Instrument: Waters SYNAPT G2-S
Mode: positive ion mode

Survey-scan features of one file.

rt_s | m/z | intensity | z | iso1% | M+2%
171 | 844.711 | 3.4e2 | - | - | -
171 | 635.507 | 3.2e2 | - | - | -
171 | 704.030 | 3.1e2 | - | - | -
174 | 370.336 | 4.5e2 | - | - | -
174 | 1117.385 | 3.1e2 | - | - | -
174 | 654.627 | 2.7e2 | - | - | -
176 | 330.336 | 5.5e2 | - | - | -
176 | 575.510 | 4.0e2 | - | - | -
176 | 365.107 | 2.7e2 | - | - | -
178 | 327.078 | 4.2e2 | - | - | -
178 | 171.145 | 3.8e2 | - | - | -
180 | 314.284 | 5.2e2 | - | - | -
180 | 375.217 | 5.0e2 | - | - | -
180 | 430.095 | 3.6e2 | - | - | -
180 | 908.899 | 3.6e2 | - | - | -
180 | 321.328 | 3.6e2 | - | - | -
180 | 943.846 | 3.4e2 | - | - | -
180 | 539.506 | 3.1e2 | - | - | -
180 | 958.864 | 2.9e2 | - | - | -
182 | 763.246 | 4.3e2 | - | - | -
182 | 813.664 | 4.0e2 | - | - | -
182 | 660.004 | 3.4e2 | - | - | -
186 | 869.742 | 4.5e2 | - | - | -
186 | 791.668 | 4.4e2 | - | - | -
186 | 365.110 | 4.0e2 | - | - | -
186 | 923.782 | 3.7e2 | - | - | -
186 | 552.644 | 3.6e2 | - | - | -
186 | 867.719 | 3.3e2 | - | - | -
188 | 306.307 | 5.1e2 | - | - | -
188 | 878.853 | 5.1e2 | - | - | -
188 | 816.678 | 5.0e2 | - | - | -
188 | 226.213 | 4.9e2 | - | - | -
188 | 388.397 | 4.4e2 | - | - | -
188 | 801.715 | 3.6e2 | - | - | -
190 | 332.359 | 4.4e2 | - | - | -
190 | 787.648 | 3.8e2 | - | - | -
190 | 805.705 | 3.3e2 | - | - | -
190 | 848.548 | 3.1e2 | - | - | -
192 | 277.104 | 5.4e2 | - | - | -
192 | 124.081 | 4.1e2 | - | - | -
194 | 256.298 | 4.4e2 | - | - | -
194 | 696.462 | 4.1e2 | - | - | -
194 | 415.263 | 3.9e2 | - | - | -
194 | 313.273 | 3.2e2 | - | - | -
194 | 453.221 | 2.8e2 | - | - | -
196 | 580.556 | 4.7e2 | - | - | -
196 | 949.326 | 4.0e2 | - | - | -
196 | 875.782 | 3.9e2 | - | - | -
196 | 476.316 | 3.7e2 | - | - | -
196 | 286.313 | 3.0e2 | - | - | -
199 | 593.456 | 4.7e2 | - | - | -
199 | 722.543 | 3.8e2 | - | - | -
199 | 873.791 | 3.8e2 | - | - | -
199 | 766.300 | 3.4e2 | - | - | -
199 | 162.107 | 3.1e2 | - | - | -
201 | 898.769 | 5.2e2 | - | - | -
201 | 445.129 | 4.9e2 | - | - | -
201 | 957.867 | 4.9e2 | - | - | -
201 | 282.279 | 4.5e2 | - | - | -
201 | 762.633 | 3.6e2 | - | - | -
201 | 311.294 | 3.6e2 | - | - | -
201 | 330.338 | 3.2e2 | - | - | -
203 | 523.615 | 4.1e2 | - | - | -
205 | 932.904 | 5.5e2 | - | - | -
205 | 944.849 | 5.0e2 | - | - | -
205 | 510.475 | 4.3e2 | - | - | -
207 | 524.479 | 4.7e2 | - | - | -
207 | 829.753 | 3.8e2 | - | - | -
207 | 403.116 | 3.6e2 | - | - | -
207 | 608.402 | 3.5e2 | - | - | -
209 | 553.526 | 3.6e2 | - | - | -
212 | 928.822 | 5.2e2 | - | - | -
212 | 816.680 | 4.9e2 | - | - | -
212 | 593.465 | 3.7e2 | - | - | -
214 | 842.706 | 4.5e2 | - | - | -
214 | 881.868 | 4.1e2 | - | - | -
214 | 886.774 | 4.1e2 | - | - | -
214 | 193.130 | 4.1e2 | - | - | -
214 | 721.537 | 3.7e2 | - | - | -
214 | 787.706 | 3.4e2 | - | - | -
216 | 956.857 | 4.2e2 | - | - | -
216 | 806.689 | 4.2e2 | - | - | -
218 | 525.493 | 5.4e2 | - | - | -
218 | 346.313 | 5.2e2 | - | - | -
218 | 175.128 | 5.1e2 | - | - | -
218 | 762.258 | 4.5e2 | - | - | -
218 | 840.821 | 3.5e2 | - | - | -
218 | 773.691 | 3.1e2 | - | - | -
220 | 460.486 | 4.1e2 | - | - | -
220 | 675.222 | 3.8e2 | - | - | -
220 | 277.101 | 3.6e2 | - | - | -
224 | 311.295 | 5.4e2 | - | - | -
224 | 1133.370 | 5.2e2 | - | - | -
224 | 457.278 | 3.8e2 | - | - | -
224 | 943.866 | 2.5e2 | - | - | -
226 | 282.051 | 5.3e2 | - | - | -
226 | 815.740 | 5.3e2 | - | - | -
226 | 899.797 | 5.0e2 | - | - | -
226 | 927.812 | 4.7e2 | - | - | -
226 | 327.081 | 4.4e2 | - | - | -
226 | 848.752 | 4.3e2 | - | - | -
226 | 289.256 | 4.2e2 | - | - | -
226 | 371.230 | 3.9e2 | - | - | -
226 | 369.357 | 3.5e2 | - | - | -
228 | 969.865 | 5.4e2 | - | - | -
228 | 855.719 | 5.3e2 | - | - | -
228 | 441.331 | 5.0e2 | - | - | -
228 | 802.730 | 4.4e2 | - | - | -
228 | 932.904 | 4.4e2 | - | - | -
228 | 903.803 | 4.3e2 | - | - | -
228 | 809.772 | 3.7e2 | - | - | -
230 | 578.540 | 5.2e2 | - | - | -
230 | 681.516 | 4.9e2 | - | - | -
230 | 470.429 | 4.8e2 | - | - | -
230 | 174.105 | 3.3e2 | - | - | -
232 | 594.618 | 5.4e2 | - | - | -
232 | 212.838 | 4.8e2 | - | - | -
232 | 285.333 | 4.8e2 | - | - | -
232 | 595.608 | 4.4e2 | - | - | -
232 | 862.755 | 4.2e2 | - | - | -
232 | 391.288 | 4.1e2 | - | - | -
232 | 841.713 | 3.4e2 | - | - | -
234 | 139.909 | 5.4e2 | - | - | -
234 | 171.144 | 4.7e2 | - | - | -
234 | 802.661 | 4.4e2 | - | - | -
234 | 186.218 | 3.5e2 | - | - | -
237 | 820.697 | 5.4e2 | - | - | -
237 | 948.327 | 5.3e2 | - | - | -
237 | 563.517 | 4.9e2 | - | - | -
237 | 575.512 | 4.4e2 | - | - | -
237 | 255.231 | 3.5e2 | - | - | -
237 | 873.295 | 3.4e2 | - | - | -
239 | 298.347 | 5.3e2 | - | - | -
239 | 668.676 | 5.1e2 | - | - | -
239 | 415.043 | 4.2e2 | - | - | -
239 | 605.566 | 3.9e2 | - | - | -
239 | 578.674 | 3.9e2 | - | - | -
239 | 617.167 | 3.3e2 | - | - | -
239 | 124.958 | 3.1e2 | - | - | -
241 | 566.538 | 5.3e2 | - | - | -
241 | 282.277 | 5.1e2 | - | - | -
241 | 960.937 | 4.9e2 | - | - | -
241 | 369.354 | 4.8e2 | - | - | -
241 | 932.899 | 4.7e2 | - | - | -
241 | 864.836 | 4.4e2 | - | - | -
241 | 1021.346 | 3.7e2 | - | - | -
243 | 239.147 | 2.7e2 | - | - | -
245 | 692.679 | 4.6e2 | - | - | -
245 | 340.396 | 4.1e2 | - | - | -
245 | 903.802 | 4.1e2 | - | - | -
247 | 607.583 | 5.5e2 | - | - | -
247 | 957.873 | 5.4e2 | - | - | -
247 | 695.658 | 4.3e2 | - | - | -
247 | 290.284 | 4.1e2 | - | - | -
247 | 652.679 | 4.1e2 | - | - | -
251 | 712.239 | 5.1e2 | - | - | -
251 | 313.275 | 5.0e2 | - | - | -
251 | 848.802 | 5.0e2 | - | - | -
251 | 535.484 | 4.2e2 | - | - | -
253 | 575.515 | 5.0e2 | - | - | -
253 | 175.128 | 4.0e2 | - | - | -
255 | 854.840 | 4.8e2 | - | - | -
255 | 809.775 | 3.9e2 | - | - | -
255 | 883.748 | 3.7e2 | - | - | -
255 | 139.105 | 3.6e2 | - | - | -
255 | 670.654 | 3.4e2 | - | - | -
255 | 878.867 | 3.2e2 | - | - | -
257 | 927.817 | 5.3e2 | - | - | -
257 | 321.132 | 4.7e2 | - | - | -
257 | 874.306 | 4.0e2 | - | - | -
257 | 430.096 | 3.9e2 | - | - | -
257 | 827.685 | 3.9e2 | - | - | -
257 | 898.768 | 3.4e2 | - | - | -
257 | 972.885 | 3.4e2 | - | - | -
259 | 553.525 | 4.9e2 | - | - | -
259 | 277.104 | 4.2e2 | - | - | -
259 | 983.895 | 3.2e2 | - | - | -
261 | 639.630 | 5.4e2 | - | - | -
264 | 910.284 | 5.4e2 | - | - | -
264 | 268.263 | 3.8e2 | - | - | -
264 | 104.100 | 3.6e2 | - | - | -
264 | 941.837 | 3.6e2 | 1 | 87 | -
264 | 925.795 | 2.9e2 | - | - | -
266 | 978.826 | 5.3e2 | - | - | -
266 | 806.691 | 4.7e2 | - | - | -
266 | 899.772 | 4.5e2 | - | - | -
266 | 692.681 | 3.9e2 | - | - | -
266 | 283.175 | 3.8e2 | - | - | -
266 | 563.518 | 3.3e2 | - | - | -
268 | 876.838 | 4.7e2 | - | - | -
268 | 677.665 | 4.2e2 | - | - | -
268 | 719.549 | 3.8e2 | - | - | -
268 | 216.256 | 3.7e2 | - | - | -
270 | 139.909 | 4.8e2 | - | - | -
270 | 327.079 | 4.6e2 | - | - | -
270 | 836.259 | 4.2e2 | - | - | -
270 | 913.794 | 4.2e2 | - | - | -
270 | 603.534 | 3.4e2 | - | - | -
270 | 165.098 | 2.8e2 | - | - | -
272 | 802.731 | 5.1e2 | - | - | -
